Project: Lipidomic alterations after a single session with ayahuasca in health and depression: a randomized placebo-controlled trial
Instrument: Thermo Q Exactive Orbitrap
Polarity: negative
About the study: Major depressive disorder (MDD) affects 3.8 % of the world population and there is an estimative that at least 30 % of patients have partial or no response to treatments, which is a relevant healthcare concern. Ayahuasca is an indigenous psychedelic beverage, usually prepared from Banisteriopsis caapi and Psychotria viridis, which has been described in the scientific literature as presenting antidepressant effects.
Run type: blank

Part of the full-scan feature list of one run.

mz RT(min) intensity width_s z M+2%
280.9743 9.85 1.6e5 38 - -
371.1709 9.85 1.5e5 12 - -
619.5666 9.85 1.4e5 13 - -
872.6292 9.85 9.0e4 5 - -
216.9889 9.86 1.9e5 14 - -
375.1662 9.86 1.6e5 25 - -
379.2521 9.86 1.5e5 16 - -
407.2654 9.86 1.5e5 18 - -
215.1290 9.86 1.4e5 59 - -
688.3109 9.86 1.2e5 5 - -
245.9970 9.86 1.0e5 12 - -
336.9520 9.86 9.8e4 13 - -
153.0921 9.86 9.8e4 7 - -
215.1652 9.86 9.4e4 4 - -
361.0121 9.88 1.4e5 23 - -
733.5502 9.89 1.9e5 20 - -
141.0124 9.89 1.5e5 4 - -
221.9995 9.89 1.0e5 14 - -
353.3426 9.90 2.3e5 26 - -
197.9632 9.90 1.3e5 12 - -
285.2713 9.90 1.3e5 7 - -
403.1970 9.90 1.3e5 7 - -
137.0245 9.90 1.3e5 23 - -
389.1820 9.90 1.2e5 18 - -
269.0133 9.90 1.2e5 6 - -
173.0454 9.90 1.1e5 7 - -
408.8698 9.90 1.1e5 17 - -
825.3086 9.90 1.1e5 5 - -
465.5772 9.90 8.5e4 6 - -
192.1394 9.91 1.1e5 12 - -
355.9778 9.91 9.2e4 4 - -
248.0800 9.92 1.6e5 45 - -
509.3162 9.92 1.2e5 4 - -
457.9990 9.92 1.2e5 3 - -
186.1137 9.92 1.0e5 9 - -
157.0506 9.94 1.5e5 66 - -
331.1765 9.94 1.4e5 22 - -
291.0079 9.94 1.2e5 7 - -
669.2590 9.94 1.1e5 7 - -
269.1399 9.94 1.1e5 7 - -
537.3041 9.95 2.1e5 5 - -
341.2334 9.95 1.3e5 8 - -
503.2864 9.95 8.5e4 10 - -
231.0873 9.96 1.1e5 11 - -
776.6156 9.97 3.3e5 4 - -
531.2834 9.97 1.5e5 7 - -
162.0196 9.97 1.4e5 12 - -
818.5912 9.97 1.2e5 7 - -
209.9690 9.98 1.9e5 56 - -
844.6067 9.98 1.5e5 10 - -
693.2472 9.98 1.5e5 9 - -
359.0842 9.98 1.4e5 10 - -
653.5835 10.00 2.3e5 8 - -
637.3059 10.00 1.4e5 24 - -
225.1134 10.00 1.4e5 6 - -
558.3018 10.00 1.3e5 9 - -
354.0137 10.00 1.2e5 7 - -
178.1237 10.00 1.1e5 19 - -
229.0446 10.00 1.1e5 6 - -
317.1970 10.00 1.0e5 6 - -
141.0240 10.01 2.4e5 6 - -
526.3307 10.01 1.6e5 9 - -
371.2074 10.01 1.3e5 22 - -
688.3113 10.01 1.3e5 6 - -
369.3013 10.01 1.2e5 32 - -
490.8730 10.01 1.2e5 23 - -
415.1977 10.01 1.2e5 6 - -
287.9114 10.01 9.9e4 4 - -
826.5605 10.02 1.6e5 9 - -
630.3423 10.02 1.3e5 6 - -
375.2937 10.02 1.1e5 10 - -
467.2864 10.03 2.8e5 9 - -
144.1111 10.03 1.9e5 12 - -
289.1295 10.04 1.5e5 4 - -
182.9886 10.04 1.4e5 6 - -
765.3409 10.06 2.3e5 15 - -
298.1565 10.06 1.8e5 42 - -
127.0401 10.06 1.4e5 14 - -
359.2079 10.06 1.3e5 11 - -
100.9335 10.06 1.2e5 7 - -
378.0588 10.07 1.5e5 11 - -
431.0302 10.07 1.5e5 10 - -
204.0264 10.07 1.3e5 4 - -
457.9990 10.07 1.2e5 4 - -
141.0226 10.08 2.8e5 28 - -
377.0038 10.08 1.9e5 26 - -
403.1974 10.08 1.8e5 14 - -
375.2026 10.08 1.4e5 30 - -
298.2471 10.08 1.3e5 14 - -
245.1031 10.08 1.3e5 10 - -
216.0045 10.08 1.2e5 12 - -
301.0778 10.09 2.3e5 17 - -
217.1081 10.09 1.7e5 64 - -
146.9690 10.09 1.2e5 8 - -
537.3042 10.11 3.1e5 9 - -
113.0609 10.12 1.8e5 57 - -
387.2027 10.12 1.6e5 27 - -
843.5859 10.12 1.3e5 9 - -
341.1964 10.12 1.3e5 9 - -
923.5836 10.12 1.2e5 10 - -
445.2602 10.13 1.7e5 10 - -
275.0264 10.13 1.6e5 4 - -
486.3101 10.14 2.0e5 27 - -
112.0016 10.14 1.8e5 9 - -
459.2610 10.14 1.5e5 6 - -
301.1659 10.14 1.4e5 18 - -
141.0226 10.15 2.9e5 9 - -
471.2820 10.15 1.7e5 13 - -
356.9751 10.15 1.4e5 4 - -
178.1237 10.15 1.3e5 4 - -
556.8574 10.15 1.2e5 4 - -
574.9656 10.17 1.7e5 12 - -
285.2072 10.17 1.6e5 3 - -
496.8903 10.17 1.6e5 6 - -
665.5830 10.17 1.4e5 4 - -
453.2982 10.18 2.3e5 7 - -
568.3533 10.18 1.6e5 44 - -
354.9257 10.18 1.5e5 5 - -
635.3249 10.18 1.4e5 4 - -
866.5918 10.19 2.9e5 20 - -
332.8841 10.19 2.0e5 4 - -
644.3573 10.19 2.0e5 18 - -
723.2864 10.19 2.0e5 10 - -
215.1653 10.19 1.9e5 7 - -
285.2710 10.19 1.8e5 11 - -
268.9015 10.19 1.5e5 15 - -
419.2284 10.19 1.2e5 6 - -
391.3165 10.19 1.2e5 5 - -
202.9970 10.20 2.1e5 30 - -
224.0235 10.20 1.9e5 9 - -
331.1764 10.20 1.4e5 8 - -
363.0424 10.20 1.4e5 6 - -
331.1400 10.21 2.9e5 16 - -
922.5794 10.21 2.6e5 32 - -
353.9290 10.21 2.1e5 7 - -
345.2284 10.21 1.1e5 17 - -
156.9984 10.22 1.8e5 34 - -
227.1654 10.24 1.9e5 15 - -
361.1870 10.24 1.5e5 9 - -
172.1425 10.25 1.6e5 5 - -
561.3260 10.26 2.9e5 16 - -
483.0019 10.26 2.0e5 4 - -
141.0111 10.27 3.0e5 28 - -
364.8893 10.27 2.6e5 22 - -
621.5825 10.27 2.2e5 19 - -
375.1661 10.27 2.0e5 9 - -
440.9493 10.27 1.8e5 3 - -
188.9718 10.27 1.5e5 5 - -
804.2618 10.27 1.5e5 10 - -
213.0155 10.27 1.5e5 7 - -
437.0254 10.29 2.7e5 26 - -
572.8224 10.29 2.1e5 7 - -
665.6095 10.29 1.8e5 10 - -
537.6770 10.29 1.7e5 5 - -
172.9539 10.29 1.4e5 6 - -
465.3353 10.30 2.8e5 7 - -
174.9924 10.30 2.3e5 17 - -
283.1916 10.30 2.2e5 27 - -
402.9983 10.30 2.0e5 9 - -
354.0140 10.30 1.9e5 9 - -
644.3568 10.30 1.8e5 4 - -
162.0197 10.30 1.6e5 6 - -
828.2827 10.30 1.5e5 5 - -
330.9472 10.31 2.5e5 13 - -
592.9209 10.31 2.3e5 6 - -
257.1397 10.31 2.2e5 22 - -
343.1763 10.31 2.0e5 16 - -
168.0197 10.31 1.6e5 8 - -
389.0767 10.32 3.5e5 62 - -
401.2185 10.32 2.0e5 5 - -
371.8681 10.32 1.9e5 4 - -
173.1183 10.32 1.9e5 5 - -
150.0019 10.32 1.8e5 3 - -
201.0769 10.32 1.5e5 7 - -
503.2867 10.32 1.5e5 4 - -
203.9827 10.33 2.4e5 14 - -
216.9179 10.33 2.1e5 45 - -
186.1138 10.33 2.0e5 5 - -
420.9164 10.33 1.9e5 6 - -
235.9537 10.33 1.9e5 5 - -
684.5978 10.34 3.4e5 14 - -
373.0106 10.34 2.9e5 36 - -
382.9154 10.34 2.3e5 6 - -
259.1553 10.34 2.0e5 31 - -
456.8434 10.34 1.4e5 9 - -
319.0338 10.36 2.8e5 17 - -
346.8787 10.36 2.4e5 20 - -
825.3082 10.36 2.4e5 7 - -
766.3428 10.36 2.2e5 9 - -
469.0294 10.36 1.9e5 9 - -
336.9520 10.37 3.9e5 38 - -
213.0257 10.37 3.6e5 31 - -
526.3304 10.37 3.6e5 18 - -
156.9441 10.37 3.4e5 30 - -
332.8842 10.37 3.1e5 10 - -
200.9452 10.37 2.8e5 37 - -
507.4785 10.37 2.2e5 6 - -
490.8189 10.37 2.2e5 9 - -
403.1973 10.37 2.0e5 9 - -
621.0018 10.37 1.9e5 11 - -
